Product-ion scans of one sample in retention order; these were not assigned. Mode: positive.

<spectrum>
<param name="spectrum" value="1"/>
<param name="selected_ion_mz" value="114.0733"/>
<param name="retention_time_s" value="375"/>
<masses>72.081 72.937 73.047 90.948 91.057 108.958</masses>
<heights>5 100 6 64 26 17</heights>
</spectrum>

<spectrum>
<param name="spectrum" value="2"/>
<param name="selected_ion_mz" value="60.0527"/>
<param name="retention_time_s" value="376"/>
<masses>54.006 60.053</masses>
<heights>1 100</heights>
</spectrum>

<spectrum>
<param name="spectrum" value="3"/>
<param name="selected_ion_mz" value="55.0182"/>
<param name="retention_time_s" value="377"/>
<masses>51.023 53.003 53.039 55.018</masses>
<heights>4 43 100 15</heights>
</spectrum>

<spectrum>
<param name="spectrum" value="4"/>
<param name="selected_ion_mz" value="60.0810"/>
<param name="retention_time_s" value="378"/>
<masses>54.006 60.081</masses>
<heights>2 100</heights>
</spectrum>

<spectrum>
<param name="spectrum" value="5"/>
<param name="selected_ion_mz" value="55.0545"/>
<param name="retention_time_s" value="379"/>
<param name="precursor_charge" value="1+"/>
<masses>51.023 53.003 53.039 55.055</masses>
<heights>2 17 37 100</heights>
</spectrum>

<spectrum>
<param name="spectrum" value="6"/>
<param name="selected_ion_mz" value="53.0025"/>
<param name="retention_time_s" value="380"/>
<masses>50.015 51.023 53.003</masses>
<heights>1 2 100</heights>
</spectrum>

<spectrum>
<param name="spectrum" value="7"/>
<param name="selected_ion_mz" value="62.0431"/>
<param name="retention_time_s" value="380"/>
<masses>57.010 60.122 62.043</masses>
<heights>3 3 100</heights>
</spectrum>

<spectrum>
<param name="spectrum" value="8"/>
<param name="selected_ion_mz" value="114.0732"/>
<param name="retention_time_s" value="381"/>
<masses>72.081 72.937 73.047 90.948 91.057 108.958</masses>
<heights>5 100 5 65 25 18</heights>
</spectrum>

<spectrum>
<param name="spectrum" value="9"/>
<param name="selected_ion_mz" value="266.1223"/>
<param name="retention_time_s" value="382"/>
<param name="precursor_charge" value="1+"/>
<masses>96.935 109.852 142.982 156.997 159.857 185.028 197.029 199.044 237.908 241.091 243.107 266.125</masses>
<heights>6 6 13 39 6 12 15 45 10 100 58 11</heights>
</spectrum>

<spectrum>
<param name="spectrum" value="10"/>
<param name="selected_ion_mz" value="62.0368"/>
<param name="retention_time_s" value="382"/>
<masses>52.470 56.014 56.549 57.602 62.037</masses>
<heights>5 5 5 4 100</heights>
</spectrum>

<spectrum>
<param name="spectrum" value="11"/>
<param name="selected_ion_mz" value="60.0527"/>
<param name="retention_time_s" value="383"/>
<masses>54.006 60.053</masses>
<heights>1 100</heights>
</spectrum>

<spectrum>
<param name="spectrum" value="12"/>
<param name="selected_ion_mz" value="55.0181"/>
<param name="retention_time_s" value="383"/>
<masses>51.023 53.003 53.039 55.018</masses>
<heights>5 44 100 14</heights>
</spectrum>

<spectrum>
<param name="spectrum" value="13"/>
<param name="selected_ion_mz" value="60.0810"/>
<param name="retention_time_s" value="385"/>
<masses>54.006 60.081</masses>
<heights>2 100</heights>
</spectrum>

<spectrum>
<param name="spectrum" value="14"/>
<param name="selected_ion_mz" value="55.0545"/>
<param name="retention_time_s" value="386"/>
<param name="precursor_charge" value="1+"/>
<masses>51.023 53.003 53.039 55.055</masses>
<heights>2 16 39 100</heights>
</spectrum>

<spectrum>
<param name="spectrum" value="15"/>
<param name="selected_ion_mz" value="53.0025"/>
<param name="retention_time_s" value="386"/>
<masses>50.015 51.023 53.003</masses>
<heights>1 2 100</heights>
</spectrum>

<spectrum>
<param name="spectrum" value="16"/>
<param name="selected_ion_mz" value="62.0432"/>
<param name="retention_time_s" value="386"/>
<masses>50.571 56.169 62.043</masses>
<heights>3 4 100</heights>
</spectrum>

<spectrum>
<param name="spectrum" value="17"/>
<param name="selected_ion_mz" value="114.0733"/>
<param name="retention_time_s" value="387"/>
<masses>72.081 72.937 73.047 90.948 91.057 108.958</masses>
<heights>6 100 7 64 29 17</heights>
</spectrum>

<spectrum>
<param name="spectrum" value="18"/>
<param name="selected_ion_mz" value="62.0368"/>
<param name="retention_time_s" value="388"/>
<masses>62.032 62.037 62.043</masses>
<heights>30 67 100</heights>
</spectrum>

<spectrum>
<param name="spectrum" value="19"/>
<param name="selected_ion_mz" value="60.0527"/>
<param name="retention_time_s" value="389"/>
<masses>54.006 60.053</masses>
<heights>1 100</heights>
</spectrum>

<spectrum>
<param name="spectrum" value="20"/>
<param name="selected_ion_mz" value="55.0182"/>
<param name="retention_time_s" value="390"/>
<masses>51.023 53.003 53.039 55.018</masses>
<heights>5 46 100 16</heights>
</spectrum>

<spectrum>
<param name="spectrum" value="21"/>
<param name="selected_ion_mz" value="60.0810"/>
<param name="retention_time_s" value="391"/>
<masses>59.961 60.045 60.053 60.081</masses>
<heights>1 37 100 46</heights>
</spectrum>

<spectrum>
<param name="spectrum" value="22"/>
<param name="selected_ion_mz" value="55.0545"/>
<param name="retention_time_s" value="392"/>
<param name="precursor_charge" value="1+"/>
<masses>51.023 53.003 53.039 55.055</masses>
<heights>2 15 39 100</heights>
</spectrum>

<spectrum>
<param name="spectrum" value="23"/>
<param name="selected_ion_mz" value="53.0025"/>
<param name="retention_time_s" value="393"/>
<masses>50.015 51.023 53.003</masses>
<heights>1 2 100</heights>
</spectrum>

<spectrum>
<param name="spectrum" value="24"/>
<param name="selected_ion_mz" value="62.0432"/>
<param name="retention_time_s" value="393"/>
<masses>60.023 62.043</masses>
<heights>3 100</heights>
</spectrum>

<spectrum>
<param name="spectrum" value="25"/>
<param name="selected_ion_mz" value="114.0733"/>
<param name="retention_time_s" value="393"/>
<masses>72.081 72.937 73.047 90.948 91.057 108.958</masses>
<heights>6 100 7 64 29 17</heights>
</spectrum>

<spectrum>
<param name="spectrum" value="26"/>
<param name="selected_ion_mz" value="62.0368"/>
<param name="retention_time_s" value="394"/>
<masses>54.169 62.037</masses>
<heights>5 100</heights>
</spectrum>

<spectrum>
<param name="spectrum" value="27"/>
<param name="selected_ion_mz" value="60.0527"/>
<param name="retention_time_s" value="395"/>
<masses>54.006 54.083 60.053</masses>
<heights>1 1 100</heights>
</spectrum>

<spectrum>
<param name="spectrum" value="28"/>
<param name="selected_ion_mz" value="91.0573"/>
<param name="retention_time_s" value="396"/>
<masses>61.011 62.990 65.039 72.937 73.047 79.021 81.000 91.058</masses>
<heights>3 4 4 100 20 6 5 83</heights>
</spectrum>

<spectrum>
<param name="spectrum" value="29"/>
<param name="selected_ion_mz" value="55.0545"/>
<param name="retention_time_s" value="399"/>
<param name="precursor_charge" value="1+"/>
<masses>51.023 53.003 53.039 55.055</masses>
<heights>1 15 38 100</heights>
</spectrum>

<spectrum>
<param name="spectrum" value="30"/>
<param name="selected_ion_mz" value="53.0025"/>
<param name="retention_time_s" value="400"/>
<masses>50.015 51.023 53.003</masses>
<heights>1 2 100</heights>
</spectrum>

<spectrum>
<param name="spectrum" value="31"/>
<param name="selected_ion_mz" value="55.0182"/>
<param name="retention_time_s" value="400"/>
<masses>51.023 53.003 53.039 55.018</masses>
<heights>3 52 100 15</heights>
</spectrum>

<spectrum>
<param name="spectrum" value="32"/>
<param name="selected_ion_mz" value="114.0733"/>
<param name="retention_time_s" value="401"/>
<masses>68.049 72.081 72.937 73.047 90.948 91.057 108.958</masses>
<heights>3 7 100 8 65 39 18</heights>
</spectrum>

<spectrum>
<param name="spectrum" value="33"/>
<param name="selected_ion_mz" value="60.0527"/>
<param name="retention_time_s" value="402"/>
<masses>54.006 60.053</masses>
<heights>1 100</heights>
</spectrum>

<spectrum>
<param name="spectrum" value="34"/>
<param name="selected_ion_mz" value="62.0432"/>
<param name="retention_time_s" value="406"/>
<masses>62.032 62.037 62.043</masses>
<heights>30 65 100</heights>
</spectrum>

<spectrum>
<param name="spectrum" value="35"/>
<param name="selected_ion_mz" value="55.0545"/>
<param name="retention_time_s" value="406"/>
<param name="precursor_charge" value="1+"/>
<masses>51.023 53.003 53.014 53.039 55.055</masses>
<heights>2 14 2 37 100</heights>
</spectrum>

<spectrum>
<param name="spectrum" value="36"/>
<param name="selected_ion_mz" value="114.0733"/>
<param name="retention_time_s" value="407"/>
<masses>68.050 72.081 72.937 73.047 86.071 90.948 91.057 108.958</masses>
<heights>5 7 100 9 3 64 41 15</heights>
</spectrum>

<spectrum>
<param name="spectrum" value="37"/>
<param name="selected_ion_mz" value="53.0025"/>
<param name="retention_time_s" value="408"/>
<masses>50.015 51.023 53.003</masses>
<heights>1 2 100</heights>
</spectrum>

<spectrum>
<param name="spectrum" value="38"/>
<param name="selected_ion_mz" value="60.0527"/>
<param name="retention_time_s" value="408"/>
<masses>54.006 60.053</masses>
<heights>1 100</heights>
</spectrum>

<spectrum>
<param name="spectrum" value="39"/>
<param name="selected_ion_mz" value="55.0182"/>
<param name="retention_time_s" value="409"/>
<masses>51.023 53.003 53.039 55.018</masses>
<heights>4 43 100 16</heights>
</spectrum>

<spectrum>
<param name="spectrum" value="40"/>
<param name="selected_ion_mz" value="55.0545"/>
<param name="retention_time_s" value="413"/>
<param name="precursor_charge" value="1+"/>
<masses>53.003 53.039 55.055</masses>
<heights>17 36 100</heights>
</spectrum>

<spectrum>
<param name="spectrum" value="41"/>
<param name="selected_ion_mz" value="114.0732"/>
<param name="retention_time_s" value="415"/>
<masses>70.065 72.081 72.937 73.047 90.948 91.057 108.958</masses>
<heights>3 4 100 4 63 19 17</heights>
</spectrum>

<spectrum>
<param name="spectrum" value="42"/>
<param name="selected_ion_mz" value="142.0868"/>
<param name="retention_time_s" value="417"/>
<masses>55.935 56.942 72.937 90.948 108.958 113.088 113.964 116.966 118.968 131.974 136.954 142.087</masses>
<heights>4 27 54 37 9 7 100 5 13 57 3 20</heights>
</spectrum>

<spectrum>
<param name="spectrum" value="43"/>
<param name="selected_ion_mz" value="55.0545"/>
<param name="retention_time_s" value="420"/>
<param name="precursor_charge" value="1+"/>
<masses>51.023 53.003 53.039 55.055</masses>
<heights>3 18 40 100</heights>
</spectrum>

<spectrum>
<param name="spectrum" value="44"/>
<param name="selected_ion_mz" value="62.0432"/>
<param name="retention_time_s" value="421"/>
<masses>58.984 59.521 62.043</masses>
<heights>3 9 100</heights>
</spectrum>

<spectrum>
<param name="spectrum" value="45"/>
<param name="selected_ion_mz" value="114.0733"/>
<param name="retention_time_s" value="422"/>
<masses>72.081 72.937 73.047 90.948 91.057 108.958</masses>
<heights>5 100 5 64 22 17</heights>
</spectrum>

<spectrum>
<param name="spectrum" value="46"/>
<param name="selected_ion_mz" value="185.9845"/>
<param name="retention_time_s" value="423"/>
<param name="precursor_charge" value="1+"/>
<masses>72.937 81.997 85.029 86.097 90.947 106.065 113.964 114.055 126.055 131.974 141.959 159.970</masses>
<heights>43 26 74 41 32 34 82 100 55 37 33 63</heights>
</spectrum>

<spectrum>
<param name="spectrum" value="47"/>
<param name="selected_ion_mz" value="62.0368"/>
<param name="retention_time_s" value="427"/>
<masses>50.337 59.521 62.037</masses>
<heights>5 9 100</heights>
</spectrum>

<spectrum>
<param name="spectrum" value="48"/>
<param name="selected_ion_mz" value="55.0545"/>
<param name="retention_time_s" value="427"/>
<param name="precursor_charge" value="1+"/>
<masses>51.023 53.003 53.039 55.055</masses>
<heights>2 18 38 100</heights>
</spectrum>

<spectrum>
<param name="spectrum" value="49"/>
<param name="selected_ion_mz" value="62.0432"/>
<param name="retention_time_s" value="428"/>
<masses>51.407 59.141 59.521 62.043</masses>
<heights>4 4 4 100</heights>
</spectrum>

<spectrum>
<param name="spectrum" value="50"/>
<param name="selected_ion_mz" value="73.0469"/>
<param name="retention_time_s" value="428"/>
<masses>53.039 55.055 56.058 58.061</masses>
<heights>4 100 17 3</heights>
</spectrum>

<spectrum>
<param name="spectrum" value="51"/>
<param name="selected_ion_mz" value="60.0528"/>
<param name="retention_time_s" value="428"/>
<masses>60.045 60.053 60.081</masses>
<heights>100 16 26</heights>
</spectrum>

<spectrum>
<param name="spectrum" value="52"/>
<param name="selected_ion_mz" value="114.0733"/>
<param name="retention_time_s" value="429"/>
<masses>72.081 72.937 73.047 90.948 91.057 108.958</masses>
<heights>4 100 5 65 20 17</heights>
</spectrum>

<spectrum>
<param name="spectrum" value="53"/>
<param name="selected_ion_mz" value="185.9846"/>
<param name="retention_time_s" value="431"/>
<masses>69.927 73.094 85.029 98.060 114.054 126.055 131.974 168.046 168.101 176.000 185.985</masses>
<heights>22 22 39 56 37 38 31 22 30 22 100</heights>
</spectrum>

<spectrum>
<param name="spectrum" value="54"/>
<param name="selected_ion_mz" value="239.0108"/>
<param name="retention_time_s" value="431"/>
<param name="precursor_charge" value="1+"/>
<masses>51.910 72.937 92.082 98.060 117.959 117.967 141.995 157.990 160.005 172.006 176.001 185.984 191.094 203.995</masses>
<heights>5 7 6 100 11 5 6 14 8 18 13 42 6 11</heights>
</spectrum>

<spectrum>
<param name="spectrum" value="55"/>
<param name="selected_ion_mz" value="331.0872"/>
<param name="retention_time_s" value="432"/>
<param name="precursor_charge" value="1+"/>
<masses>98.060 188.029 311.081</masses>
<heights>9 100 52</heights>
</spectrum>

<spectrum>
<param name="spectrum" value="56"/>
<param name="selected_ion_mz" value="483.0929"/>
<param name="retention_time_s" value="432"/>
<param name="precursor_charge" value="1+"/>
<masses>122.032 141.995 194.049 240.054 268.050 270.879 340.035 351.955</masses>
<heights>3 4 6 17 100 3 49 4</heights>
</spectrum>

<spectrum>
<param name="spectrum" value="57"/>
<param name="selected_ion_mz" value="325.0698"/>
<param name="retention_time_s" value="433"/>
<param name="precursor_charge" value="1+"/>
<masses>92.079 156.033 174.044 182.011 200.023 218.033 236.043 251.068 269.081 297.076 325.070</masses>
<heights>4 3 4 10 74 100 7 3 3 12 79</heights>
</spectrum>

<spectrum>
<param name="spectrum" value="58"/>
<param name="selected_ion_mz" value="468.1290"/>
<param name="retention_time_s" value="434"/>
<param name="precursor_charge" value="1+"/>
<masses>188.030 200.023 218.033 297.076 325.070 343.081 385.128</masses>
<heights>4 13 17 5 100 65 4</heights>
</spectrum>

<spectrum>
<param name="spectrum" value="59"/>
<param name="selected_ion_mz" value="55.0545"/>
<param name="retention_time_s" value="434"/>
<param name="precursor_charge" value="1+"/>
<masses>53.003 53.014 53.039 55.055</masses>
<heights>17 3 37 100</heights>
</spectrum>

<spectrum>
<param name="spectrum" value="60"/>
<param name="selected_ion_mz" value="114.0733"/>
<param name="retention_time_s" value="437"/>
<masses>72.081 72.937 73.047 90.948 91.057 108.958</masses>
<heights>4 100 6 63 27 16</heights>
</spectrum>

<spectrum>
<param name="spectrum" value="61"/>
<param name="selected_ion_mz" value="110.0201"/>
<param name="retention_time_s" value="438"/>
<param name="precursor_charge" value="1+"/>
<masses>68.050 82.065 86.993 87.004 99.042 100.024 105.003</masses>
<heights>12 49 24 35 12 29 100</heights>
</spectrum>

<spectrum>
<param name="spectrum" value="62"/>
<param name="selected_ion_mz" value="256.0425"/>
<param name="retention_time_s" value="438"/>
<masses>120.021 121.005 148.016 148.999 174.032 184.021 220.037 221.021 228.048 238.047 256.040</masses>
<heights>5 4 65 4 9 4 100 4 9 43 44</heights>
</spectrum>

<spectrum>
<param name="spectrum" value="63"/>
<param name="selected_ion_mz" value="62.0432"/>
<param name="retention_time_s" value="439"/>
<masses>59.522 62.043</masses>
<heights>4 100</heights>
</spectrum>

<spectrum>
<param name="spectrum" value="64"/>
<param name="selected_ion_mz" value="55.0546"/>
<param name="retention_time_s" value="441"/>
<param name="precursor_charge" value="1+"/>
<masses>51.023 53.003 53.039 55.055</masses>
<heights>3 19 38 100</heights>
</spectrum>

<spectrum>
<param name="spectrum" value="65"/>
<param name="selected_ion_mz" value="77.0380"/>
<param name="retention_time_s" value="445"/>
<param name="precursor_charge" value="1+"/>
<masses>50.015 51.023 53.039 77.039</masses>
<heights>18 100 28 37</heights>
</spectrum>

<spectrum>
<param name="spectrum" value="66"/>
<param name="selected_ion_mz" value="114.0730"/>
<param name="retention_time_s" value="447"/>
<masses>72.081 72.937 73.047 90.948 91.057 108.958</masses>
<heights>4 100 7 64 29 18</heights>
</spectrum>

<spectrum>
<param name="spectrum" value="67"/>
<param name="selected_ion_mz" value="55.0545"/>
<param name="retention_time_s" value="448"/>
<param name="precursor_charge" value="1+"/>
<masses>51.023 53.003 53.039 55.055</masses>
<heights>2 18 40 100</heights>
</spectrum>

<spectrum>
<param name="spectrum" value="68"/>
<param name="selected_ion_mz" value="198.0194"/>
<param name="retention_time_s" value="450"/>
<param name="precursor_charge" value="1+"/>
<masses>137.987 180.009 198.019</masses>
<heights>100 14 46</heights>
</spectrum>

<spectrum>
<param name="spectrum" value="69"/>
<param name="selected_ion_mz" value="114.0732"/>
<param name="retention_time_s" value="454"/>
<masses>72.081 72.937 73.047 90.948 91.057 108.958</masses>
<heights>5 100 7 68 30 18</heights>
</spectrum>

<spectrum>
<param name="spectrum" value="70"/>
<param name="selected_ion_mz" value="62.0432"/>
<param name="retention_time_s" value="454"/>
<masses>50.860 59.521 62.043</masses>
<heights>4 13 100</heights>
</spectrum>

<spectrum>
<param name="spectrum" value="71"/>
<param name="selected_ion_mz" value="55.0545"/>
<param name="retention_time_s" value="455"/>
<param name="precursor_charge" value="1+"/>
<masses>53.003 53.039 55.055</masses>
<heights>18 37 100</heights>
</spectrum>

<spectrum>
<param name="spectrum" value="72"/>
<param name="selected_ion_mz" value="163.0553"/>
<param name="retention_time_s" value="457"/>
<masses>81.001 116.966 121.034 139.982 163.056</masses>
<heights>8 10 100 22 94</heights>
</spectrum>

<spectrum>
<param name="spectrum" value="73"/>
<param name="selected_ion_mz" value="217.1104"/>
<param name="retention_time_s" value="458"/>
<masses>76.030 86.096 113.089 126.084 127.068 136.071 142.087 155.091 170.101 200.083</masses>
<heights>4 12 15 25 4 10 100 4 41 5</heights>
</spectrum>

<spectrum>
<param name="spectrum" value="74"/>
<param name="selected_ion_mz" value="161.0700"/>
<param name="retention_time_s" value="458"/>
<masses>106.065 119.037 119.060 134.060 161.071</masses>
<heights>3 100 9 3 20</heights>
</spectrum>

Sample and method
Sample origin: Homo sapiens
Sample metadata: method: LC-MS/MS positive, data-dependent MS2 setting IE1; material: serum
Dataset: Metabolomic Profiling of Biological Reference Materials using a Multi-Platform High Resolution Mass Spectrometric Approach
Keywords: Metabolomics, Biofluid
